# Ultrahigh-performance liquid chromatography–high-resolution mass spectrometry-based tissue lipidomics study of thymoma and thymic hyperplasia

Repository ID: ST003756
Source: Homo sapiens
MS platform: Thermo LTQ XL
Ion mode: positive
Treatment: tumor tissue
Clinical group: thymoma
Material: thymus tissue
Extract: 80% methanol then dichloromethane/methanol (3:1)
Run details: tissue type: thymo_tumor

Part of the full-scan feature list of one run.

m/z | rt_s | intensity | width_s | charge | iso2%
692.619 | 853 | 4.5e4 | 17 | 1 | 12
648.592 | 853 | 1.5e4 | 15 | - | -
768.691 | 854 | 1.9e4 | 44 | - | -
654.567 | 854 | 1.8e4 | 21 | 1 | -
892.887 | 854 | 1.7e4 | 14 | - | -
672.592 | 854 | 1.3e4 | 14 | 1 | -
336.326 | 854 | 1.2e4 | 21 | - | -
800.617 | 855 | 6.5e4 | 17 | - | -
850.630 | 855 | 1.4e4 | 12 | - | -
826.664 | 855 | 1.2e4 | 23 | - | -
793.672 | 855 | 1.2e4 | 5 | - | -
626.571 | 855 | 1.1e4 | 21 | - | -
384.368 | 855 | 1.0e4 | 39 | - | -
198.254 | 856 | 1.9e4 | 24 | - | -
672.629 | 856 | 1.3e4 | 16 | - | -
680.582 | 857 | 7.5e4 | 11 | 1 | -
782.607 | 857 | 4.3e4 | 28 | 1 | -
902.698 | 857 | 3.3e4 | 16 | - | -
709.616 | 857 | 1.2e4 | 11 | - | -
936.743 | 857 | 1.2e4 | 11 | 2 | -
572.442 | 857 | 1.1e4 | 54 | - | -
814.633 | 858 | 3.0e4 | 19 | - | -
855.738 | 858 | 1.4e4 | 14 | 1 | -
707.601 | 858 | 1.3e4 | 13 | - | -
784.667 | 859 | 8.8e4 | 11 | - | -
832.662 | 859 | 3.6e4 | 14 | 1 | -
767.687 | 859 | 3.5e4 | 66 | - | -
824.615 | 859 | 2.7e4 | 11 | 1 | -
384.323 | 859 | 1.1e4 | 14 | - | -
891.884 | 860 | 2.5e4 | 15 | - | -
708.613 | 860 | 2.1e4 | 13 | - | -
716.618 | 860 | 2.0e4 | 22 | 1 | -
903.702 | 860 | 1.9e4 | 14 | 1 | -
790.618 | 860 | 1.9e4 | 26 | - | -
675.675 | 860 | 1.6e4 | 22 | 1 | -
965.764 | 860 | 1.6e4 | 8 | 2 | -
801.620 | 861 | 2.9e4 | 17 | - | -
812.543 | 861 | 2.3e4 | 62 | - | -
841.577 | 861 | 2.1e4 | 45 | - | -
819.592 | 861 | 1.7e4 | 39 | - | -
816.576 | 861 | 1.6e4 | 37 | - | -
384.364 | 861 | 1.2e4 | 9 | - | -
223.149 | 861 | 1.2e4 | 94 | - | -
788.544 | 862 | 1.4e4 | 69 | - | -
718.634 | 863 | 6.4e4 | 10 | 1 | -
785.669 | 863 | 3.4e4 | 10 | 1 | -
695.558 | 863 | 2.0e4 | 11 | 1 | -
711.531 | 863 | 2.0e4 | 8 | - | -
646.576 | 863 | 1.0e4 | 14 | - | -
384.336 | 864 | 2.7e4 | 26 | - | -
706.598 | 864 | 2.4e4 | 13 | - | -
830.661 | 864 | 1.7e4 | 29 | - | -
858.636 | 864 | 1.6e4 | 10 | 1 | -
734.628 | 864 | 1.1e4 | 11 | 1 | -
894.694 | 865 | 4.7e4 | 17 | 1 | 15
876.683 | 866 | 6.0e4 | 14 | - | -
994.785 | 866 | 1.5e4 | 9 | 2 | -
666.639 | 866 | 1.3e4 | 12 | - | -
832.240 | 867 | 6.1e4 | 9 | 1 | 44
844.605 | 867 | 1.7e4 | 51 | - | -
800.651 | 867 | 1.1e4 | 18 | - | -
873.639 | 868 | 1.5e4 | 10 | - | -
1024.307 | 868 | 1.4e4 | 8 | - | -
826.631 | 868 | 1.3e4 | 27 | 1 | -
813.547 | 868 | 1.2e4 | 33 | - | -
688.549 | 868 | 1.1e4 | 9 | 3 | -
877.686 | 869 | 3.5e4 | 15 | - | -
789.686 | 869 | 3.1e4 | 10 | 1 | -
674.608 | 869 | 1.3e4 | 9 | 1 | -
752.639 | 869 | 1.1e4 | 28 | - | -
766.656 | 870 | 2.4e4 | 21 | - | -
429.418 | 870 | 1.2e4 | 27 | - | -
384.362 | 870 | 1.1e4 | 5 | - | -
608.597 | 870 | 1.1e4 | 10 | 1 | -
872.636 | 871 | 2.3e4 | 13 | - | -
1023.809 | 871 | 1.2e4 | 9 | 1 | -
792.670 | 871 | 1.9e4 | 15 | 1 | -
679.671 | 871 | 1.4e4 | 9 | - | -
1052.827 | 871 | 1.3e4 | 6 | - | -
429.393 | 872 | 1.5e4 | 8 | - | -
200.124 | 872 | 1.3e4 | 20 | - | -
634.614 | 873 | 1.1e5 | 15 | 1 | 7
664.623 | 873 | 3.0e4 | 10 | 1 | -
598.576 | 873 | 2.0e4 | 42 | 1 | -
707.898 | 873 | 1.3e4 | 8 | 3 | -
1053.329 | 874 | 1.3e4 | 9 | - | -
614.572 | 876 | 6.1e4 | 12 | 1 | 7
803.673 | 876 | 5.2e4 | 11 | 1 | -
814.560 | 876 | 5.0e4 | 53 | 1 | -
384.337 | 876 | 2.7e4 | 21 | - | -
534.560 | 876 | 1.8e4 | 33 | 1 | -
645.543 | 877 | 7.2e4 | 9 | 1 | 6
422.303 | 877 | 5.3e4 | 195 | 1 | -
904.714 | 877 | 4.3e4 | 13 | 1 | 17
828.685 | 878 | 9.4e4 | 13 | 1 | 11
661.517 | 878 | 4.3e4 | 9 | 1 | -
776.653 | 878 | 2.6e4 | 13 | 1 | -
836.642 | 878 | 2.2e4 | 9 | - | -
663.453 | 878 | 1.5e4 | 41 | - | -
619.527 | 879 | 1.4e4 | 14 | 1 | -
746.925 | 879 | 1.2e4 | 9 | 3 | -
1111.370 | 879 | 1.1e4 | 9 | - | -
904.759 | 880 | 1.2e4 | 28 | - | -
835.641 | 881 | 9.6e4 | 10 | - | -
522.560 | 881 | 4.0e4 | 12 | 1 | -
694.634 | 881 | 2.1e4 | 11 | - | -
808.621 | 882 | 5.9e4 | 9 | 1 | -
758.606 | 882 | 5.0e4 | 10 | 1 | -
784.621 | 882 | 2.6e4 | 14 | 1 | -
860.650 | 882 | 1.1e4 | 9 | - | -
677.692 | 883 | 1.1e5 | 8 | 1 | 6
680.481 | 883 | 1.1e5 | 37 | 1 | 10
798.681 | 883 | 1.9e4 | 11 | 1 | -
692.619 | 883 | 1.7e4 | 15 | 1 | -
1015.972 | 883 | 1.7e4 | 9 | 1 | 37
989.958 | 883 | 1.6e4 | 11 | 1 | -
764.639 | 883 | 1.2e4 | 56 | - | -
780.634 | 883 | 1.1e4 | 43 | - | -
651.676 | 884 | 6.6e4 | 8 | 1 | -
580.603 | 884 | 5.7e4 | 9 | 1 | -
708.511 | 884 | 5.6e4 | 48 | - | -
608.625 | 886 | 4.1e4 | 9 | - | -
810.637 | 887 | 2.3e4 | 11 | 1 | 19
818.589 | 887 | 2.2e4 | 64 | - | -
338.331 | 887 | 1.6e4 | 16 | - | -
338.334 | 888 | 1.1e4 | 51 | - | -
738.624 | 888 | 1.1e4 | 19 | - | -
920.710 | 889 | 5.9e4 | 10 | 1 | 19
1031.968 | 889 | 5.1e4 | 11 | 1 | 23
200.121 | 889 | 1.4e4 | 7 | - | -
880.715 | 890 | 3.4e4 | 12 | 1 | 21
709.514 | 890 | 2.5e4 | 45 | - | -
656.581 | 890 | 2.4e4 | 31 | - | -
974.750 | 890 | 1.4e4 | 10 | 1 | -
623.617 | 891 | 5.7e4 | 9 | 1 | -
894.694 | 891 | 4.5e4 | 9 | - | -
686.584 | 891 | 2.5e4 | 10 | 1 | -
198.254 | 891 | 2.0e4 | 19 | - | -
648.579 | 891 | 1.2e4 | 10 | - | -
649.607 | 891 | 1.2e4 | 10 | - | -
772.274 | 891 | 1.1e4 | 14 | 1 | -
674.644 | 892 | 3.5e4 | 9 | 1 | -
651.638 | 892 | 2.9e4 | 11 | - | -
1053.950 | 892 | 2.6e4 | 11 | 1 | 29
648.661 | 892 | 2.4e4 | 7 | 1 | -
930.773 | 892 | 1.2e4 | 10 | - | -
896.710 | 893 | 3.5e4 | 12 | 1 | 18
648.614 | 893 | 2.4e4 | 7 | - | -
816.733 | 893 | 1.5e4 | 11 | - | -
818.662 | 893 | 1.3e4 | 12 | - | -
667.671 | 893 | 1.0e4 | 10 | 1 | -
837.681 | 894 | 3.0e4 | 10 | 1 | -
895.698 | 894 | 2.4e4 | 10 | - | -
682.598 | 895 | 9.1e4 | 10 | 1 | 6
710.629 | 895 | 3.2e4 | 10 | 1 | -
815.734 | 895 | 2.8e4 | 13 | 1 | -
885.662 | 895 | 2.1e4 | 9 | 1 | -
657.585 | 895 | 1.2e4 | 19 | - | -
816.662 | 895 | 1.2e4 | 11 | - | -
708.613 | 896 | 4.2e4 | 13 | 1 | -
429.395 | 896 | 1.9e4 | 10 | - | -
494.529 | 896 | 1.4e4 | 8 | - | -
828.646 | 898 | 2.1e4 | 13 | 1 | -
838.709 | 898 | 1.3e4 | 9 | - | -
736.644 | 899 | 1.5e4 | 12 | 1 | -
906.774 | 899 | 1.5e4 | 28 | - | -
198.259 | 900 | 1.6e4 | 15 | - | -
676.623 | 900 | 1.1e4 | 8 | 1 | -
482.953 | 901 | 6.0e4 | 9 | 2 | -
802.632 | 901 | 4.2e4 | 10 | 1 | 15
646.649 | 901 | 1.1e4 | 9 | - | -
919.915 | 902 | 1.6e4 | 9 | 1 | -
205.075 | 902 | 1.5e4 | 116 | - | -
1076.788 | 902 | 1.1e4 | 16 | 1 | -
906.258 | 903 | 1.2e4 | 10 | 1 | 56
665.691 | 903 | 1.1e4 | 6 | 1 | -
620.634 | 904 | 9.4e4 | 10 | 1 | 8
794.686 | 904 | 1.2e4 | 24 | - | -
907.778 | 904 | 1.1e4 | 28 | - | -
311.014 | 905 | 7.0e4 | 129 | - | -
650.644 | 905 | 5.1e4 | 10 | 1 | -
384.336 | 907 | 2.0e4 | 36 | - | -
874.652 | 908 | 2.8e4 | 15 | 1 | 19
662.643 | 908 | 2.1e4 | 12 | 1 | -
906.730 | 909 | 1.8e4 | 20 | 1 | -
830.700 | 910 | 7.3e4 | 13 | 1 | -
170.066 | 910 | 4.5e4 | 124 | - | -
636.628 | 910 | 3.1e4 | 10 | 1 | -
829.714 | 911 | 2.9e4 | 14 | - | -
856.715 | 912 | 4.0e4 | 14 | 1 | -
880.715 | 913 | 5.6e4 | 12 | 1 | 13
932.790 | 913 | 1.5e4 | 43 | 1 | -
804.683 | 913 | 1.4e4 | 13 | 1 | 37
642.603 | 914 | 3.3e4 | 22 | - | -
934.806 | 914 | 1.2e4 | 46 | - | -
812.652 | 915 | 1.6e4 | 15 | 1 | -
668.617 | 915 | 1.1e4 | 12 | 1 | -
647.557 | 916 | 1.2e4 | 15 | 1 | -
656.630 | 916 | 1.2e4 | 11 | 1 | -
608.634 | 917 | 7.0e4 | 8 | 1 | 6
